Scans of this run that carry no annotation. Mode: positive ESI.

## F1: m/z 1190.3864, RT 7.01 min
184.0734	8
749.5051	5
774.5971	13
782.5635	3
783.5748	2
786.5952	100
787.6022	25
788.5984	3
808.5799	77
809.5792	12
810.6129	4

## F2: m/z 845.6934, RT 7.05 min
184.0738	11
786.5966	9
787.6008	100

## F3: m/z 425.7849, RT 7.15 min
323.2244	8
345.2106	100
346.2105	3
363.2209	3
425.7856	20

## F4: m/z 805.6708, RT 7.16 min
184.0732	16
746.6053	6
747.6058	100

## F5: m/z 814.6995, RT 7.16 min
125.0008	4
184.0743	100
185.0771	42
186.0783	17
812.0060	13

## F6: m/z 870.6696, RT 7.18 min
184.0741	11
812.6116	100
870.6653	15

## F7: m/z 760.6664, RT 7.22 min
125.0005	3
184.0740	100
185.0768	20
742.6253	6
758.1953	5

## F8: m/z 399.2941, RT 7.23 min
162.9505	41
173.0956	12
222.0164	5
222.0294	21
236.2550	14
256.9619	10
256.9724	53
264.2683	15
296.3109	11
299.1607	16
299.1710	16
332.2124	17
338.9598	72
338.9763	33
338.9913	17
356.9846	18
381.3070	97
381.3511	6
390.2892	100

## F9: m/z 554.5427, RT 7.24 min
252.2691	3
253.2747	3
254.2778	2
264.2699	27
265.2725	45
266.2753	22
282.2809	3
283.2818	6
284.2865	4
506.5195	4
518.5204	12
534.5263	3
536.5300	100
554.5403	20

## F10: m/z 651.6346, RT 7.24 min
264.2691	29
282.2784	6
334.2404	2
516.5017	4
516.5231	3
534.5192	100
552.5313	24
651.6364	21

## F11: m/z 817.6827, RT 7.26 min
184.0732	24
759.6340	100

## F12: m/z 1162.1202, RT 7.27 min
59.0617	4
184.0724	11
574.5286	9
610.5956	100
760.6271	12
762.5862	8
762.6107	19
763.5590	5
763.5835	7
763.6194	13
764.6279	5
768.5667	5
781.6134	9
784.5707	24
785.5681	9
785.6194	7
788.5693	15
813.6243	5
834.5953	3

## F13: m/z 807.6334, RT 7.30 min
184.0733	3
504.3426	2
506.3557	2
579.5306	2
605.5608	1
624.5696	14
665.4569	1
720.5502	2
748.5596	25
788.6197	1
807.6290	100

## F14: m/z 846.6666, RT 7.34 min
184.0749	12
788.6122	100
846.6633	16

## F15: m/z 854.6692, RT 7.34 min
184.0747	11
796.6183	100
854.6666	13

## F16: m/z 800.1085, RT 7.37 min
125.0019	3
146.9815	3
184.0739	88
185.0763	10
186.0778	2
294.3193	4
307.3091	2
361.2746	4
392.2820	5
504.3346	2
507.3741	2
605.5359	6
606.5444	3
606.5654	3
627.5280	12
627.5595	2
628.5406	9
658.5834	5
751.5192	15
752.5317	16
752.5737	3
757.4999	7
757.5465	2
781.6558	2
788.6149	100
789.6177	92
790.6089	6
800.1115	25

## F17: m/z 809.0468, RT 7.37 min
124.9998	3
184.0737	86
185.0831	5
506.3652	15
580.5107	3
606.5430	11
607.5585	3
624.5669	7
625.5050	11
625.5615	31
625.6142	5
626.5789	4
627.5472	4
667.5645	12
668.5737	10
748.5820	11
749.5270	2
749.5544	13
749.5740	35
750.5743	18
788.6106	100
788.6859	5
789.5961	4
789.6065	2
789.6312	17
789.6744	4
806.0386	6
807.1750	2

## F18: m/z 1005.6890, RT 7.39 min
184.0741	13
810.5985	3
811.5883	8
811.6639	100
1005.6924	21

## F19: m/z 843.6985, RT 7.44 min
184.0739	20
785.6500	100
843.6910	27

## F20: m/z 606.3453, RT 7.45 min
57.0729	6
213.1638	6
215.1438	15
216.1466	12
223.0529	35
224.0560	18
241.0625	11
243.1744	8
244.1790	6
271.2061	31
272.2097	40
279.1157	100
280.1191	82
297.1257	17
298.1285	12
335.1774	69
336.1815	91
343.0849	14
344.0889	9
361.0977	6
362.1027	6
400.1517	6
438.1312	6
493.1906	7
494.1929	22
549.2543	5
550.2560	38
604.3796	12

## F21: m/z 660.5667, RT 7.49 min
239.2358	4
271.2487	2
308.3069	2
312.2399	3
313.2746	16
335.2520	4
337.2625	9
337.2804	15
339.2932	3
363.2900	13
387.3023	5
551.5012	5
625.5352	100
643.4974	6
643.5308	27
660.5636	54

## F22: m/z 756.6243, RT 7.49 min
184.0729	29
236.2369	27
264.2573	3
264.2742	6
338.2784	4
363.2847	9
364.2974	21
365.2641	4
365.2935	19
392.2893	6
392.3271	5
393.2900	5
394.2926	6
546.5750	4
558.5558	17
560.5842	8
576.5471	9
576.5758	46
605.5519	27
614.5426	5
615.5468	7
615.5700	35
615.6047	5
697.5105	3
738.5616	9
738.6223	100
738.6805	9
754.2234	4

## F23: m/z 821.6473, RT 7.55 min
184.0739	1
638.5831	13
762.5732	24
763.6008	6
819.0138	1
821.6442	100

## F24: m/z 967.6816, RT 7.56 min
184.0740	13
773.6519	100
967.6797	22

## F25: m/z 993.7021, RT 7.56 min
184.0734	11
798.6168	2
799.6581	100

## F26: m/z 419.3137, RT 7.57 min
57.0730	2
59.0637	2
85.1049	3
86.1051	4
116.9699	2
127.1471	4
149.0216	20
149.0374	5
162.9478	9
167.0318	2
195.0411	7
195.0581	3
222.0147	2
240.0227	3
250.2502	3
275.1592	3
298.9765	4
299.0058	6
314.9883	23
315.0036	9
315.0247	6
345.2160	11
359.0470	2
384.2895	4
384.3275	8
410.3000	13
410.3249	3
419.3133	100

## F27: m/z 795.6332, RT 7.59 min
184.0727	2
612.5674	14
654.5496	1
736.5582	28
793.0735	1
795.6290	100

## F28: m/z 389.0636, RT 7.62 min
116.9685	27
134.9779	4
152.9899	2
195.0364	100
371.0542	21
389.0656	6

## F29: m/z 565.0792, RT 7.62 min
116.9688	2
195.0349	23
268.9473	2
310.9962	5
329.0126	12
353.0409	3
371.0534	100
565.0806	7

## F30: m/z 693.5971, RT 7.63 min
55.0563	3
83.0874	7
100.1123	100
101.1160	25
311.2356	3
322.2087	3
419.4177	3
422.3117	6
435.2950	4
491.3664	5
535.3803	13
575.5473	4
590.5020	3
631.4796	3
633.4939	2
647.4903	5
647.5453	2
689.5493	2
691.4777	2

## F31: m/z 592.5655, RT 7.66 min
236.2352	3
250.2506	3
262.2539	35
264.2676	5
280.2665	6
534.3451	3
544.5428	3
556.5385	6
574.5483	100
592.5675	16

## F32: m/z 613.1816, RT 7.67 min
195.0372	4
221.0850	6
267.9889	4
268.9992	4
282.0574	4
283.0474	3
284.0509	3
311.2563	5
312.2605	8
313.2749	9
314.2708	11
315.2742	6
337.2686	4
338.2746	4
339.2822	9
340.2891	11
341.2944	7
355.0717	6
356.0712	13
357.0679	9
358.0660	18
403.9799	3
448.9990	19
509.0176	4
577.4945	12
577.5145	7
578.5134	65
613.1810	100

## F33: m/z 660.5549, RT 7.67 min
203.1794	4
269.2259	6
287.2358	12
313.2719	3
337.2731	14
339.2894	100
361.2732	16
363.2871	2
483.3858	25
625.5114	25
643.5262	37
660.5526	58

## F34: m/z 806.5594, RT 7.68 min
184.0734	15
623.5078	2
747.4985	4
748.6203	74
806.5682	100

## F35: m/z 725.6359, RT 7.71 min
59.0629	10
59.0733	1
361.2679	2
496.2716	1
497.2561	1
553.3281	1
608.3806	3
609.3925	10
643.5114	1
643.5340	1
664.4476	1
665.4546	12
665.4939	2
666.4819	6
725.6385	100

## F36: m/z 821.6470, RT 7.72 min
86.0967	1
124.9945	1
184.0732	6
264.2581	1
614.6217	1
638.5875	12
761.4182	1
761.4499	1
762.5801	20
763.6000	16
813.6761	2
813.7023	2
819.0277	1
819.0654	1
821.6464	100

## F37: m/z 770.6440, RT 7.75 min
184.0718	35
185.0751	4
236.2355	27
241.1493	4
250.2467	3
250.2590	5
250.2734	3
254.2641	4
264.2779	15
383.1335	4
439.2012	14
495.2674	20
551.3146	4
572.5720	19
572.5933	5
590.5918	100
607.4106	14
608.5933	7
629.5408	47
629.5933	10
711.5380	45
711.6200	5
735.6052	5
752.5991	7
752.6339	95
752.6666	47
753.5683	3

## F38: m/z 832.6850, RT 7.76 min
184.0729	13
612.6094	3
630.6226	4
774.6349	100
803.1212	3

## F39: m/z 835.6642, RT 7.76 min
652.5989	16
776.5903	27
835.6619	100

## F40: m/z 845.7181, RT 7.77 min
184.0738	20
787.6650	100
845.7208	13

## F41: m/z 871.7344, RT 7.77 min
184.0740	19
813.6796	100
871.7320	13

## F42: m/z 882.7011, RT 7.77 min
184.0739	10
824.6507	100
830.6340	4
882.6998	16

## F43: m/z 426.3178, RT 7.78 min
86.0980	1
100.1097	1
118.9180	1
136.9362	1
149.0261	1
162.9472	17
164.9545	1
184.0750	3
222.0205	4
240.0375	1
264.2696	13
264.2927	1
294.1991	1
374.3889	1
402.3087	2
404.3195	2
405.3263	1
409.2868	1
417.3144	17
426.3200	100

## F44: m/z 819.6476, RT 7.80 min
184.0742	8
185.0781	1
586.5829	1
586.6019	1
604.5984	2
605.6063	1
612.6119	1
630.6161	1
636.6279	1
760.5409	1
760.6084	6
761.5771	32
790.1091	3
790.6279	1
792.5338	1
819.6569	100

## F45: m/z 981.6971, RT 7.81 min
184.0738	15
787.6005	2
787.6681	100
981.6873	24

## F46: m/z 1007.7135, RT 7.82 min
184.0744	12
813.6814	100
1007.7043	22

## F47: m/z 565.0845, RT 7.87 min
116.9687	3
195.0366	23
268.9503	3
310.9971	4
329.0080	11
353.0441	3
371.0544	100
565.0848	9

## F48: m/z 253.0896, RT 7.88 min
59.0633	44
88.9383	3
114.9525	2
116.9688	70
134.9788	6
152.9892	3
195.0363	100
253.0899	10

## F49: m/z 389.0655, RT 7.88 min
116.9685	28
134.9797	4
195.0363	100
371.0535	21
389.0671	6

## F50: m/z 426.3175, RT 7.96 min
71.0881	1
118.9236	2
136.9262	1
162.9471	11
184.0737	2
184.0825	1
222.0092	1
222.0256	4
228.1200	2
232.9855	1
240.0404	2
264.2681	5
336.8571	1
336.8740	1
345.2114	10
346.2191	2
354.8662	3
354.8941	2
368.2080	1
391.2617	2
404.3179	1
409.2784	3
409.3479	3
411.3242	6
417.3141	15
426.3181	100

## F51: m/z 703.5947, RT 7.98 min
59.0629	33
134.0837	2
165.0846	3
184.0727	60
295.1868	4
313.2743	3
335.2285	3
339.2923	7
341.2944	10
341.3125	10
369.3531	3
381.3026	2
402.2744	6
429.3678	7
451.3691	4
535.4780	5
551.5098	6
605.5573	10
607.4484	3
618.5095	16
643.4050	12
667.4825	5
667.8362	5
668.5477	100
685.5703	14
686.5536	3
701.3597	5

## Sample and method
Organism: Homo sapiens
Study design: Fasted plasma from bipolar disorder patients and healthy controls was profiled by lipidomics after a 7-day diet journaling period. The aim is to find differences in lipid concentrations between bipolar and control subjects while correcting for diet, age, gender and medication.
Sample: clinical group: bipolar disorder (type I); method: positive mode QTOF; material: fasted plasma
Data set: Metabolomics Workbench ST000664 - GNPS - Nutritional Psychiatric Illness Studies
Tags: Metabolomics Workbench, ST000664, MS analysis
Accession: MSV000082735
